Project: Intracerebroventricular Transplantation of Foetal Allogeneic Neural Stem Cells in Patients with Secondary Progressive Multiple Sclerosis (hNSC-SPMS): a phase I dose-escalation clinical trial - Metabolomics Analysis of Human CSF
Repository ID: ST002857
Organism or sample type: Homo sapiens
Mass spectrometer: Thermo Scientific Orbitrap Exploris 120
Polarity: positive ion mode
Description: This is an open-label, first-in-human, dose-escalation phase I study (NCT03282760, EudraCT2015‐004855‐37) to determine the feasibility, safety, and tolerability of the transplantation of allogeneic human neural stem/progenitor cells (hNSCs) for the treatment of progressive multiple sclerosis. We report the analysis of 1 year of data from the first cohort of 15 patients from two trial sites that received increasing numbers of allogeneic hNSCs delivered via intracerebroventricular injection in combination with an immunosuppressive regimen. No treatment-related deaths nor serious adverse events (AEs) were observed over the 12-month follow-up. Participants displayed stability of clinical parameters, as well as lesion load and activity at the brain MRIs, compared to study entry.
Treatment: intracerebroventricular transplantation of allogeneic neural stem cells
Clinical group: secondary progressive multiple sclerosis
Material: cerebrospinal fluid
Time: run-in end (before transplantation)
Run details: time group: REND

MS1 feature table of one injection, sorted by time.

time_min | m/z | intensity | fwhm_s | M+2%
0.94 | 90.507 | 2.4e5 | 7 | -
0.94 | 191.055 | 5.0e4 | 5 | -
0.94 | 181.053 | 5.0e4 | 3 | -
0.94 | 119.029 | 9.1e4 | 7 | -
0.94 | 327.253 | 6.8e4 | 67 | -
0.94 | 630.192 | 6.7e4 | 5 | -
0.94 | 327.080 | 5.6e4 | 1 | -
0.94 | 305.098 | 1.2e5 | 5 | -
0.94 | 259.154 | 7.0e4 | 67 | -
0.95 | 297.082 | 3.9e5 | 68 | -
0.95 | 100.011 | 3.2e5 | 61 | -
0.95 | 107.020 | 1.4e5 | 11 | -
0.95 | 279.232 | 9.4e4 | 68 | -
0.96 | 372.100 | 4.0e5 | 66 | -
0.96 | 190.988 | 9.3e4 | 10 | -
0.96 | 369.352 | 8.8e4 | 67 | -
0.96 | 142.966 | 5.0e4 | 7 | -
0.96 | 168.013 | 4.9e4 | 7 | -
0.97 | 96.961 | 4.7e4 | 5 | -
0.97 | 90.507 | 3.4e5 | 3 | -
0.97 | 214.004 | 4.4e4 | 8 | -
0.98 | 389.112 | 1.3e5 | 68 | -
0.98 | 87.505 | 4.9e4 | 4 | -
0.98 | 120.081 | 2.4e5 | 3 | -
0.99 | 269.248 | 5.9e4 | 58 | -
0.99 | 477.326 | 4.8e4 | 4 | -
0.99 | 583.208 | 4.8e4 | 30 | -
1.00 | 465.127 | 1.8e5 | 59 | -
1.00 | 101.011 | 4.6e4 | 5 | -
1.00 | 86.097 | 5.9e5 | 7 | -
1.00 | 173.117 | 6.5e4 | 10 | -
1.01 | 595.138 | 8.6e4 | 62 | -
1.01 | 78.999 | 4.8e4 | 21 | -
1.02 | 283.263 | 3.9e5 | 59 | -
1.02 | 143.959 | 5.3e4 | 14 | -
1.02 | 119.517 | 4.9e4 | 4 | -
1.02 | 160.972 | 4.8e4 | 23 | -
1.02 | 81.521 | 2.7e5 | 41 | -
1.02 | 113.030 | 7.0e4 | 6 | -
1.02 | 71.029 | 6.3e4 | 18 | -
1.03 | 464.130 | 2.6e5 | 60 | -
1.03 | 178.991 | 4.9e4 | 52 | -
1.03 | 197.985 | 1.1e5 | 6 | -
1.03 | 68.993 | 4.3e5 | 8 | -
1.03 | 90.507 | 3.0e5 | 2 | -
1.03 | 98.016 | 9.1e4 | 5 | -
1.04 | 133.105 | 3.1e5 | 8 | -
1.04 | 224.063 | 1.3e5 | 65 | -
1.04 | 119.029 | 8.4e4 | 3 | -
1.04 | 296.038 | 5.1e4 | 6 | -
1.04 | 173.959 | 4.6e4 | 4 | -
1.05 | 263.237 | 7.4e4 | 31 | -
1.05 | 255.232 | 3.6e5 | 81 | -
1.06 | 119.528 | 9.6e4 | 17 | -
1.06 | 95.086 | 5.4e4 | 12 | -
1.06 | 225.043 | 4.5e4 | 48 | -
1.06 | 115.964 | 1.5e5 | 24 | -
1.06 | 101.060 | 8.7e4 | 10 | -
1.06 | 156.066 | 4.4e4 | 59 | -
1.07 | 595.156 | 6.3e4 | 35 | -
1.07 | 745.154 | 5.6e4 | 52 | -
1.07 | 429.089 | 5.2e4 | 41 | -
1.07 | 153.066 | 1.6e5 | 6 | -
1.07 | 129.066 | 8.0e4 | 13 | -
1.07 | 87.506 | 5.8e4 | 5 | -
1.07 | 281.051 | 4.4e4 | 38 | -
1.08 | 200.000 | 1.3e5 | 59 | -
1.08 | 555.176 | 8.6e4 | 63 | -
1.08 | 218.139 | 6.5e4 | 4 | -
1.08 | 173.078 | 1.7e5 | 7 | -
1.08 | 87.505 | 5.1e4 | 5 | -
1.08 | 88.004 | 4.4e4 | 28 | -
1.09 | 115.017 | 4.7e4 | 9 | -
1.09 | 125.536 | 4.4e4 | 17 | -
1.09 | 355.070 | 1.4e5 | 69 | -
1.09 | 173.959 | 5.7e4 | 5 | -
1.09 | 101.060 | 5.1e4 | 2 | -
1.10 | 90.507 | 3.4e5 | 5 | -
1.10 | 119.029 | 8.4e4 | 2 | -
1.11 | 151.097 | 6.8e4 | 7 | -
1.11 | 171.102 | 6.0e4 | 13 | -
1.11 | 101.509 | 1.4e5 | 50 | -
1.11 | 99.515 | 8.3e4 | 2 | -
1.12 | 98.016 | 7.1e4 | 2 | -
1.12 | 112.520 | 5.2e4 | 9 | -
1.12 | 194.042 | 4.9e4 | 8 | -
1.12 | 159.964 | 4.7e4 | 4 | -
1.12 | 204.027 | 9.3e4 | 8 | -
1.12 | 243.159 | 4.7e4 | 50 | -
1.12 | 308.858 | 5.0e4 | 19 | -
1.13 | 232.980 | 3.5e5 | 7 | -
1.13 | 239.201 | 5.3e4 | 21 | -
1.13 | 119.029 | 1.1e5 | 1 | -
1.13 | 217.034 | 5.3e4 | 56 | -
1.14 | 257.211 | 7.4e4 | 65 | -
1.14 | 176.032 | 5.5e4 | 8 | -
1.14 | 182.962 | 4.8e4 | 16 | -
1.14 | 204.985 | 4.8e4 | 5 | -
1.14 | 87.505 | 4.4e4 | 8 | -
1.14 | 101.012 | 6.1e4 | 7 | -
1.15 | 217.957 | 9.3e4 | 6 | -
1.15 | 159.962 | 4.7e4 | 37 | -
1.15 | 83.086 | 5.2e4 | 53 | -
1.16 | 116.053 | 1.8e5 | 8 | -
1.16 | 234.957 | 9.0e4 | 38 | -
1.16 | 98.016 | 7.6e4 | 3 | -
1.16 | 174.957 | 4.9e4 | 19 | -
1.16 | 119.029 | 8.0e4 | 2 | -
1.16 | 234.132 | 5.1e4 | 19 | -
1.16 | 83.536 | 9.6e4 | 3 | -
1.16 | 115.075 | 6.4e4 | 28 | -
1.16 | 173.959 | 4.4e4 | 6 | -
1.17 | 90.507 | 3.2e5 | 5 | -
1.18 | 249.593 | 4.5e4 | 3 | -
1.19 | 107.020 | 1.7e5 | 13 | -
1.19 | 119.029 | 9.7e4 | 3 | -
1.20 | 98.016 | 8.4e4 | 2 | -
1.21 | 234.947 | 1.7e5 | 34 | -
1.21 | 110.060 | 4.4e4 | 41 | -
1.21 | 96.961 | 4.9e4 | 15 | -
1.22 | 143.959 | 5.4e4 | 21 | -
1.22 | 303.253 | 8.3e4 | 59 | -
1.22 | 148.019 | 6.2e4 | 25 | -
1.23 | 115.017 | 5.0e4 | 10 | -
1.23 | 112.520 | 5.4e4 | 4 | -
1.23 | 103.509 | 4.7e4 | 9 | -
1.24 | 142.959 | 1.2e5 | 59 | -
1.24 | 360.319 | 8.8e4 | 62 | -
1.24 | 87.505 | 5.0e4 | 9 | -
1.25 | 391.091 | 9.6e4 | 54 | -
1.25 | 110.542 | 5.2e4 | 42 | -
1.25 | 85.029 | 4.6e4 | 30 | -
1.25 | 171.102 | 5.3e4 | 5 | -
1.25 | 128.951 | 5.1e4 | 51 | -
1.25 | 150.014 | 4.8e4 | 9 | -
1.25 | 185.963 | 4.8e4 | 4 | -
1.25 | 225.060 | 8.1e4 | 66 | -
1.26 | 343.212 | 3.6e5 | 83 | -
1.26 | 447.117 | 1.3e5 | 69 | -
1.26 | 298.082 | 7.3e4 | 56 | -
1.26 | 173.081 | 7.1e4 | 29 | -
1.26 | 374.098 | 6.7e4 | 26 | -
1.26 | 129.979 | 6.2e4 | 41 | -
1.26 | 109.524 | 4.6e4 | 7 | -
1.26 | 313.274 | 7.2e5 | 68 | -
1.26 | 90.507 | 3.2e5 | 3 | -
1.26 | 78.500 | 4.9e4 | 4 | -
1.27 | 91.028 | 5.7e4 | 4 | -
1.27 | 299.079 | 5.7e4 | 40 | -
1.27 | 107.020 | 1.7e5 | 5 | -
1.27 | 267.268 | 6.4e4 | 36 | -
1.27 | 98.016 | 6.4e4 | 2 | -
1.27 | 87.506 | 5.9e4 | 6 | -
1.28 | 314.277 | 1.5e5 | 67 | -
1.28 | 341.269 | 1.0e5 | 61 | -
1.28 | 119.029 | 9.4e4 | 4 | -
1.28 | 120.526 | 4.5e4 | 9 | -
1.29 | 143.040 | 1.1e5 | 41 | -
1.29 | 113.029 | 5.7e4 | 11 | -
1.30 | 101.020 | 5.3e4 | 25 | -
1.30 | 341.305 | 1.4e5 | 63 | -
1.30 | 99.531 | 1.3e5 | 45 | -
1.30 | 98.016 | 7.4e4 | 2 | -
1.30 | 225.185 | 4.7e4 | 11 | -
1.30 | 140.071 | 4.6e4 | 43 | -
1.31 | 537.150 | 6.6e4 | 42 | -
1.31 | 262.092 | 5.7e4 | 7 | -
1.31 | 125.986 | 8.8e4 | 40 | -
1.31 | 99.515 | 5.5e4 | 6 | -
1.32 | 90.507 | 3.0e5 | 2 | -
1.32 | 115.964 | 1.2e5 | 5 | -
1.33 | 176.972 | 2.5e5 | 46 | -
1.33 | 119.029 | 9.4e4 | 2 | -
1.33 | 270.214 | 7.0e4 | 65 | -
1.33 | 98.016 | 5.2e4 | 1 | -
1.33 | 296.038 | 6.3e4 | 16 | -
1.34 | 367.150 | 8.4e4 | 11 | -
1.34 | 78.500 | 5.0e4 | 2 | -
1.34 | 334.872 | 5.3e4 | 31 | -
1.35 | 332.288 | 3.2e5 | 66 | -
1.35 | 282.910 | 6.4e4 | 41 | -
1.35 | 101.012 | 6.1e4 | 14 | -
1.36 | 456.168 | 9.5e4 | 46 | -
1.37 | 90.507 | 3.2e5 | 4 | -
1.37 | 239.237 | 1.6e5 | 52 | -
1.37 | 88.004 | 4.7e4 | 3 | -
1.37 | 188.000 | 1.1e5 | 56 | -
1.37 | 83.037 | 7.9e4 | 4 | -
1.38 | 86.006 | 1.0e5 | 3 | -
1.38 | 265.253 | 9.5e4 | 54 | -
1.38 | 119.029 | 9.3e4 | 3 | -
1.38 | 114.972 | 1.0e5 | 49 | -
1.39 | 91.006 | 8.4e4 | 4 | -
1.39 | 87.505 | 6.2e4 | 5 | -
1.39 | 182.962 | 4.5e4 | 32 | -
1.39 | 223.064 | 7.5e5 | 72 | -
1.39 | 90.507 | 2.8e5 | 2 | -
1.39 | 130.905 | 6.3e4 | 47 | -
1.39 | 111.530 | 5.7e4 | 10 | -
1.39 | 126.987 | 5.0e4 | 1 | -
